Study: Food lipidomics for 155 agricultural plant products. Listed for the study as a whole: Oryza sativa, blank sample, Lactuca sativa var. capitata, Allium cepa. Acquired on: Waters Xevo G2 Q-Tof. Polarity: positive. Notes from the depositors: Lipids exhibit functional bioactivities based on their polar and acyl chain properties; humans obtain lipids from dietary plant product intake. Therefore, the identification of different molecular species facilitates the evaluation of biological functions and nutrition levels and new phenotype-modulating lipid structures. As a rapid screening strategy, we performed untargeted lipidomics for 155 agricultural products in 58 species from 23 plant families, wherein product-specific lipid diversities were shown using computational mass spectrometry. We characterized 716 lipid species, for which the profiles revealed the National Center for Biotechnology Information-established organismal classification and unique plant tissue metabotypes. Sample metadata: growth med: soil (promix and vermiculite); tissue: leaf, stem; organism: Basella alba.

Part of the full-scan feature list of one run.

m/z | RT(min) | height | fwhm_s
827.468 | 1.39 | 4.1e2 | 2
188.965 | 1.39 | 3.8e2 | 1
207.164 | 1.39 | 3.6e2 | 1
810.521 | 1.39 | 3.3e2 | 2
169.134 | 1.40 | 4.4e2 | 5
618.429 | 1.40 | 4.0e2 | 3
111.092 | 1.40 | 3.8e2 | 2
856.539 | 1.40 | 7.4e2 | 3
599.389 | 1.40 | 3.6e2 | 2
146.982 | 1.40 | 3.4e2 | 2
476.265 | 1.41 | 4.4e2 | 3
811.512 | 1.41 | 3.9e2 | 4
600.413 | 1.41 | 3.5e2 | 7
599.414 | 1.41 | 3.4e2 | 2
128.108 | 1.42 | 4.7e2 | 6
688.504 | 1.42 | 4.4e2 | 1
1000.562 | 1.42 | 3.3e2 | 2
147.934 | 1.42 | 8.5e2 | 7
188.957 | 1.42 | 6.3e2 | 8
812.509 | 1.42 | 6.2e2 | 2
171.142 | 1.42 | 3.8e2 | 2
316.321 | 1.43 | 8.1e2 | 5
794.501 | 1.43 | 4.8e2 | 4
111.092 | 1.43 | 4.8e2 | 2
199.168 | 1.43 | 4.6e2 | 2
872.533 | 1.44 | 7.1e2 | 8
888.508 | 1.44 | 4.4e2 | 2
114.090 | 1.44 | 4.2e2 | 2
778.502 | 1.44 | 3.5e2 | 4
861.499 | 1.44 | 5.6e2 | 3
633.416 | 1.44 | 3.9e2 | 1
601.425 | 1.45 | 8.1e2 | 6
316.289 | 1.45 | 5.6e2 | 2
827.500 | 1.45 | 3.6e2 | 2
247.228 | 1.45 | 3.2e2 | 3
599.400 | 1.45 | 4.2e2 | 3
332.325 | 1.45 | 3.9e2 | 2
859.486 | 1.46 | 5.5e2 | 2
812.509 | 1.46 | 6.3e2 | 5
277.216 | 1.46 | 5.3e2 | 3
207.154 | 1.46 | 3.3e2 | 3
764.497 | 1.46 | 3.2e2 | 1
617.424 | 1.46 | 3.1e2 | 4
923.453 | 1.46 | 4.4e2 | 3
861.547 | 1.46 | 3.7e2 | 2
810.493 | 1.47 | 8.7e2 | 7
171.151 | 1.47 | 7.1e2 | 6
277.221 | 1.47 | 6.8e2 | 2
169.129 | 1.47 | 4.5e2 | 1
854.576 | 1.47 | 4.4e2 | 1
155.973 | 1.48 | 4.4e2 | 2
207.160 | 1.49 | 5.2e2 | 2
873.529 | 1.49 | 4.5e2 | 3
169.133 | 1.50 | 5.9e2 | 1
794.500 | 1.50 | 4.2e2 | 2
600.406 | 1.50 | 3.8e2 | 2
190.958 | 1.51 | 7.4e2 | 17
888.533 | 1.51 | 3.2e2 | 4
410.275 | 1.51 | 1.5e3 | 3
862.552 | 1.51 | 4.9e2 | 3
599.389 | 1.52 | 6.3e2 | 3
316.284 | 1.52 | 6.3e2 | 10
547.370 | 1.52 | 3.7e2 | 5
617.393 | 1.52 | 3.4e2 | 2
921.434 | 1.52 | 1.6e3 | 4
812.523 | 1.52 | 4.5e2 | 4
391.256 | 1.52 | 3.4e2 | 2
221.154 | 1.53 | 4.9e2 | 3
602.416 | 1.53 | 4.8e2 | 2
211.137 | 1.53 | 4.1e2 | 2
147.931 | 1.53 | 9.7e2 | 7
854.526 | 1.53 | 6.7e2 | 3
856.550 | 1.53 | 5.0e2 | 2
111.092 | 1.53 | 4.6e2 | 3
872.547 | 1.53 | 4.2e2 | 1
811.499 | 1.53 | 3.6e2 | 2
599.421 | 1.53 | 3.6e2 | 2
618.434 | 1.53 | 6.3e2 | 3
861.566 | 1.53 | 3.7e2 | 2
170.130 | 1.54 | 8.7e2 | 7
383.275 | 1.54 | 4.8e2 | 3
859.489 | 1.54 | 3.9e2 | 3
383.254 | 1.54 | 7.7e2 | 4
796.487 | 1.54 | 4.8e2 | 1
778.503 | 1.54 | 4.7e2 | 4
533.345 | 1.54 | 4.3e2 | 3
752.454 | 1.54 | 3.6e2 | 1
918.489 | 1.55 | 1.3e3 | 3
921.454 | 1.55 | 1.1e3 | 4
838.575 | 1.55 | 6.5e2 | 5
205.196 | 1.55 | 4.9e2 | 5
391.263 | 1.55 | 4.3e2 | 3
181.123 | 1.55 | 4.3e2 | 4
583.407 | 1.55 | 3.9e2 | 2
261.226 | 1.55 | 3.8e2 | 2
383.262 | 1.55 | 7.2e2 | 4
870.530 | 1.55 | 4.5e2 | 2
354.279 | 1.56 | 3.6e2 | 2
149.023 | 1.56 | 5.2e2 | 5
602.428 | 1.56 | 5.1e2 | 3
128.107 | 1.56 | 3.5e2 | 3
921.415 | 1.57 | 4.8e2 | 3
213.182 | 1.57 | 4.3e2 | 4
812.510 | 1.57 | 3.2e2 | 2
776.460 | 1.57 | 3.2e2 | 2
600.414 | 1.57 | 3.1e2 | 3
919.506 | 1.57 | 9.0e2 | 3
934.510 | 1.57 | 7.6e2 | 5
918.501 | 1.57 | 6.8e2 | 3
518.330 | 1.57 | 4.0e2 | 3
181.117 | 1.57 | 3.8e2 | 3
601.426 | 1.57 | 8.6e2 | 5
934.494 | 1.57 | 5.0e2 | 3
219.177 | 1.57 | 4.1e2 | 2
904.517 | 1.58 | 6.5e2 | 8
824.538 | 1.58 | 4.4e2 | 6
919.493 | 1.58 | 4.1e2 | 2
188.959 | 1.58 | 7.4e2 | 5
199.173 | 1.59 | 5.5e2 | 3
921.456 | 1.59 | 5.0e2 | 2
872.529 | 1.59 | 4.8e2 | 2
617.415 | 1.59 | 4.5e2 | 3
1037.570 | 1.59 | 4.2e2 | 2
1037.314 | 1.59 | 4.1e2 | 4
778.497 | 1.59 | 5.8e2 | 4
522.345 | 1.60 | 6.7e2 | 9
905.531 | 1.60 | 4.2e2 | 5
228.189 | 1.60 | 3.4e2 | 4
811.512 | 1.60 | 3.2e2 | 8
870.499 | 1.61 | 3.9e2 | 6
688.487 | 1.61 | 3.8e2 | 4
907.476 | 1.61 | 9.2e2 | 2
241.215 | 1.61 | 3.9e2 | 5
909.476 | 1.62 | 5.3e2 | 4
619.422 | 1.62 | 4.5e2 | 5
616.405 | 1.62 | 3.9e2 | 4
301.214 | 1.63 | 1.1e3 | 5
826.483 | 1.64 | 7.2e2 | 8
908.490 | 1.64 | 7.1e2 | 2
583.416 | 1.64 | 6.4e2 | 11
532.341 | 1.64 | 4.3e2 | 4
316.290 | 1.64 | 4.2e2 | 5
337.269 | 1.65 | 4.6e2 | 4
545.383 | 1.65 | 4.2e2 | 5
854.507 | 1.65 | 3.2e2 | 3
902.506 | 1.66 | 1.2e3 | 6
403.225 | 1.66 | 7.5e2 | 4
149.936 | 1.66 | 6.0e2 | 3
766.429 | 1.66 | 4.0e2 | 6
776.464 | 1.67 | 8.2e2 | 3
766.469 | 1.67 | 5.3e2 | 3
617.420 | 1.67 | 4.0e2 | 3
255.205 | 1.67 | 3.8e2 | 5
600.416 | 1.67 | 3.5e2 | 3
114.093 | 1.67 | 3.5e2 | 3
796.508 | 1.67 | 3.2e2 | 5
403.230 | 1.68 | 8.3e2 | 6
776.487 | 1.68 | 6.1e2 | 4
329.156 | 1.68 | 5.3e2 | 2
599.410 | 1.68 | 5.1e2 | 8
188.949 | 1.68 | 3.2e2 | 6
774.455 | 1.68 | 7.6e2 | 5
343.306 | 1.68 | 5.0e2 | 4
903.501 | 1.68 | 4.5e2 | 4
207.160 | 1.68 | 3.5e2 | 5
908.466 | 1.68 | 3.5e2 | 5
328.284 | 1.69 | 8.0e2 | 5
765.440 | 1.69 | 8.0e2 | 7
760.480 | 1.69 | 1.1e3 | 8
369.121 | 1.69 | 4.1e2 | 3
756.423 | 1.70 | 6.7e2 | 4
149.930 | 1.70 | 6.1e2 | 6
826.499 | 1.70 | 6.0e2 | 8
111.087 | 1.70 | 4.9e2 | 5
307.203 | 1.70 | 4.0e2 | 5
777.477 | 1.70 | 3.9e2 | 8
759.481 | 1.70 | 3.6e2 | 3
766.413 | 1.70 | 3.3e2 | 5
688.497 | 1.70 | 3.3e2 | 4
764.438 | 1.71 | 4.7e2 | 5
779.425 | 1.71 | 4.2e2 | 7
522.352 | 1.72 | 8.7e2 | 5
761.400 | 1.72 | 8.5e2 | 5
228.233 | 1.73 | 1.2e3 | 4
756.456 | 1.73 | 1.1e3 | 5
1033.066 | 1.73 | 7.6e2 | 3
181.122 | 1.73 | 4.4e2 | 9
766.453 | 1.73 | 3.8e2 | 2
335.260 | 1.73 | 3.1e2 | 3
213.186 | 1.74 | 4.1e2 | 10
828.496 | 1.74 | 3.2e2 | 6
479.293 | 1.75 | 7.0e2 | 6
583.409 | 1.75 | 5.9e2 | 4
545.383 | 1.75 | 5.6e2 | 3
763.390 | 1.75 | 4.0e2 | 4
227.204 | 1.75 | 3.5e2 | 7
410.284 | 1.75 | 3.4e2 | 3
775.455 | 1.75 | 3.4e2 | 3
762.415 | 1.75 | 3.2e2 | 3
538.353 | 1.76 | 6.6e2 | 5
747.434 | 1.76 | 6.4e2 | 1
757.459 | 1.76 | 5.7e2 | 6
615.401 | 1.76 | 5.6e2 | 4
149.023 | 1.76 | 4.7e2 | 5
169.129 | 1.76 | 4.5e2 | 6
584.419 | 1.76 | 3.6e2 | 2
302.306 | 1.76 | 3.5e2 | 2
756.443 | 1.76 | 1.5e3 | 4
326.378 | 1.76 | 6.4e2 | 3
170.129 | 1.76 | 5.5e2 | 16
845.477 | 1.76 | 4.7e2 | 2
241.216 | 1.76 | 3.4e2 | 7
1033.563 | 1.76 | 3.2e2 | 4
830.562 | 1.77 | 4.6e2 | 3
600.415 | 1.77 | 4.5e2 | 6
781.443 | 1.77 | 3.2e2 | 5
147.933 | 1.77 | 8.4e2 | 12
1033.335 | 1.77 | 7.5e2 | 1
853.453 | 1.77 | 5.4e2 | 2
326.383 | 1.77 | 3.9e2 | 2
838.534 | 1.78 | 9.6e2 | 1
226.159 | 1.78 | 8.4e2 | 3
763.427 | 1.78 | 7.3e2 | 6
1033.813 | 1.78 | 5.0e2 | 2
213.179 | 1.78 | 4.9e2 | 3
870.538 | 1.78 | 3.6e2 | 4
171.150 | 1.78 | 8.7e2 | 6
804.496 | 1.79 | 1.2e3 | 4
756.455 | 1.79 | 1.2e3 | 2
199.171 | 1.79 | 7.2e2 | 10
810.482 | 1.79 | 7.1e2 | 2
861.497 | 1.79 | 5.0e2 | 5
111.094 | 1.79 | 4.8e2 | 5
728.466 | 1.79 | 3.1e2 | 2
190.957 | 1.79 | 5.6e2 | 4
838.497 | 1.79 | 5.1e2 | 1
512.411 | 1.79 | 4.9e2 | 2
556.432 | 1.79 | 4.0e2 | 4
128.111 | 1.79 | 3.9e2 | 2
823.478 | 1.79 | 3.1e2 | 1
759.470 | 1.79 | 6.4e2 | 3
816.504 | 1.79 | 3.6e2 | 2
367.263 | 1.80 | 8.0e2 | 5
583.418 | 1.80 | 5.9e2 | 2
512.418 | 1.80 | 5.1e2 | 3
764.409 | 1.80 | 4.6e2 | 2
843.497 | 1.80 | 4.5e2 | 2
633.403 | 1.80 | 3.6e2 | 2
856.537 | 1.80 | 1.5e3 | 6
532.362 | 1.80 | 1.1e3 | 1
810.493 | 1.80 | 9.6e2 | 3
764.425 | 1.80 | 4.4e2 | 6
585.421 | 1.80 | 4.3e2 | 4
787.509 | 1.80 | 3.6e2 | 2
174.128 | 1.81 | 1.3e3 | 4
805.504 | 1.81 | 8.5e2 | 1
759.457 | 1.81 | 8.0e2 | 5
617.430 | 1.81 | 5.4e2 | 4
811.517 | 1.81 | 5.0e2 | 2
574.359 | 1.81 | 1.1e3 | 2
840.548 | 1.81 | 8.7e2 | 3
758.486 | 1.81 | 8.1e2 | 3
600.406 | 1.81 | 5.9e2 | 6
707.436 | 1.81 | 4.7e2 | 14
818.524 | 1.81 | 4.6e2 | 2
854.497 | 1.81 | 4.3e2 | 5
634.444 | 1.81 | 4.1e2 | 2
688.480 | 1.81 | 3.8e2 | 2
547.376 | 1.82 | 9.6e2 | 5
856.553 | 1.82 | 9.1e2 | 7
616.414 | 1.82 | 7.1e2 | 10
857.541 | 1.82 | 7.1e2 | 9
855.528 | 1.82 | 5.7e2 | 4
207.160 | 1.82 | 4.6e2 | 4
845.481 | 1.82 | 3.4e2 | 3
175.129 | 1.82 | 3.3e2 | 2
547.353 | 1.83 | 1.5e3 | 3
804.508 | 1.83 | 1.4e3 | 4
355.281 | 1.83 | 4.4e2 | 2
774.452 | 1.83 | 4.1e2 | 4
689.423 | 1.83 | 3.2e2 | 17
858.562 | 1.83 | 3.2e2 | 4
845.520 | 1.84 | 5.5e2 | 4
349.252 | 1.84 | 4.3e2 | 5
149.025 | 1.84 | 4.2e2 | 6
111.116 | 1.84 | 3.6e2 | 6
872.546 | 1.85 | 8.0e2 | 3
468.386 | 1.85 | 6.7e2 | 5
811.499 | 1.85 | 4.7e2 | 5
599.409 | 1.85 | 4.4e2 | 4
621.409 | 1.85 | 4.2e2 | 5
873.524 | 1.85 | 3.6e2 | 5
993.052 | 1.87 | 1.1e3 | 3
756.487 | 1.87 | 6.9e2 | 8
761.398 | 1.87 | 5.8e2 | 3
762.386 | 1.87 | 5.7e2 | 6
585.433 | 1.87 | 4.8e2 | 5
149.028 | 1.87 | 4.3e2 | 5
521.335 | 1.87 | 3.3e2 | 4
763.412 | 1.88 | 8.4e2 | 5
188.958 | 1.88 | 7.6e2 | 20
199.174 | 1.88 | 4.6e2 | 6
840.578 | 1.88 | 3.7e2 | 5
839.509 | 1.88 | 3.1e2 | 5
996.544 | 1.89 | 1.4e3 | 3
996.305 | 1.89 | 1.0e3 | 4
992.812 | 1.89 | 9.5e2 | 6
996.079 | 1.89 | 8.9e2 | 4
672.419 | 1.89 | 4.6e2 | 11
615.413 | 1.89 | 4.0e2 | 7
995.805 | 1.89 | 3.7e2 | 4
543.366 | 1.90 | 1.6e3 | 4
768.510 | 1.90 | 6.5e2 | 5
829.521 | 1.90 | 3.2e2 | 7
545.375 | 1.92 | 1.0e3 | 5
170.132 | 1.92 | 5.6e2 | 5
769.501 | 1.92 | 4.6e2 | 5
807.457 | 1.92 | 3.3e2 | 6
802.494 | 1.93 | 8.7e2 | 8
615.394 | 1.93 | 7.0e2 | 6
874.539 | 1.93 | 3.9e2 | 6
784.524 | 1.93 | 3.6e2 | 8
779.456 | 1.96 | 1.3e3 | 6
617.412 | 1.96 | 5.6e2 | 7
1018.602 | 1.96 | 4.2e2 | 7
583.425 | 1.96 | 3.9e2 | 10
336.316 | 1.96 | 3.8e2 | 7
788.509 | 1.97 | 7.6e2 | 6
999.058 | 1.97 | 7.2e2 | 4
603.444 | 1.97 | 5.8e2 | 6
616.404 | 1.97 | 5.8e2 | 10
776.476 | 1.97 | 5.6e2 | 5
838.520 | 1.97 | 4.7e2 | 9
339.285 | 1.97 | 4.7e2 | 3
335.258 | 1.97 | 4.0e2 | 10
854.519 | 1.97 | 3.7e2 | 7
999.324 | 1.98 | 7.7e2 | 3
1003.063 | 1.98 | 7.0e2 | 4
1318.077 | 1.98 | 6.9e2 | 4
843.472 | 1.98 | 4.1e2 | 4
728.452 | 1.98 | 4.0e2 | 11
988.306 | 1.99 | 8.7e2 | 3
989.568 | 1.99 | 8.3e2 | 3
1322.747 | 1.99 | 6.0e2 | 3
763.416 | 1.99 | 5.9e2 | 3
786.496 | 1.99 | 5.3e2 | 7
676.440 | 1.99 | 4.1e2 | 4
498.343 | 1.99 | 3.6e2 | 4
1003.582 | 1.99 | 3.4e2 | 6
746.416 | 2.00 | 6.3e2 | 4
1318.420 | 2.00 | 6.2e2 | 4
1377.113 | 2.00 | 6.0e2 | 3
384.307 | 2.00 | 5.7e2 | 4
1322.435 | 2.00 | 5.1e2 | 3
788.523 | 2.00 | 3.9e2 | 6
766.442 | 2.00 | 3.4e2 | 4
992.813 | 2.01 | 1.7e3 | 4
353.271 | 2.01 | 1.1e3 | 5
1032.824 | 2.01 | 8.6e2 | 2
309.220 | 2.01 | 6.1e2 | 6
520.347 | 2.01 | 3.7e2 | 4
599.400 | 2.01 | 3.4e2 | 6
800.513 | 2.01 | 3.3e2 | 13
688.494 | 2.02 | 4.4e2 | 2
716.465 | 2.02 | 4.3e2 | 4
275.260 | 2.03 | 1.2e3 | 5
599.418 | 2.03 | 4.9e2 | 3
840.528 | 2.03 | 4.6e2 | 6
149.932 | 2.04 | 9.2e2 | 42
309.232 | 2.04 | 4.8e2 | 10
111.092 | 2.04 | 4.2e2 | 13
207.166 | 2.04 | 3.5e2 | 4
761.492 | 2.04 | 5.6e2 | 4
128.106 | 2.04 | 5.1e2 | 12
602.423 | 2.05 | 1.1e3 | 12
728.469 | 2.05 | 6.4e2 | 4
149.023 | 2.05 | 6.3e2 | 6
882.546 | 2.05 | 4.8e2 | 4
107.071 | 2.05 | 4.7e2 | 5
169.134 | 2.05 | 4.2e2 | 7
692.418 | 2.06 | 1.2e3 | 5
188.960 | 2.06 | 7.9e2 | 4
996.571 | 2.06 | 4.4e2 | 3
584.427 | 2.06 | 3.8e2 | 4
520.338 | 2.06 | 3.4e2 | 6
995.065 | 2.08 | 9.5e2 | 3
1327.409 | 2.08 | 8.4e2 | 3
994.816 | 2.08 | 5.4e2 | 3
762.490 | 2.08 | 5.2e2 | 3
880.534 | 2.08 | 4.2e2 | 5
707.373 | 2.08 | 3.9e2 | 3
749.457 | 2.08 | 3.7e2 | 5
999.569 | 2.09 | 8.3e2 | 5
749.437 | 2.09 | 7.6e2 | 6
489.357 | 2.09 | 6.3e2 | 7
1327.435 | 2.09 | 4.8e2 | 3
701.453 | 2.09 | 3.4e2 | 4
754.476 | 2.10 | 1.2e3 | 3
995.316 | 2.10 | 1.2e3 | 4
688.462 | 2.10 | 9.0e2 | 7
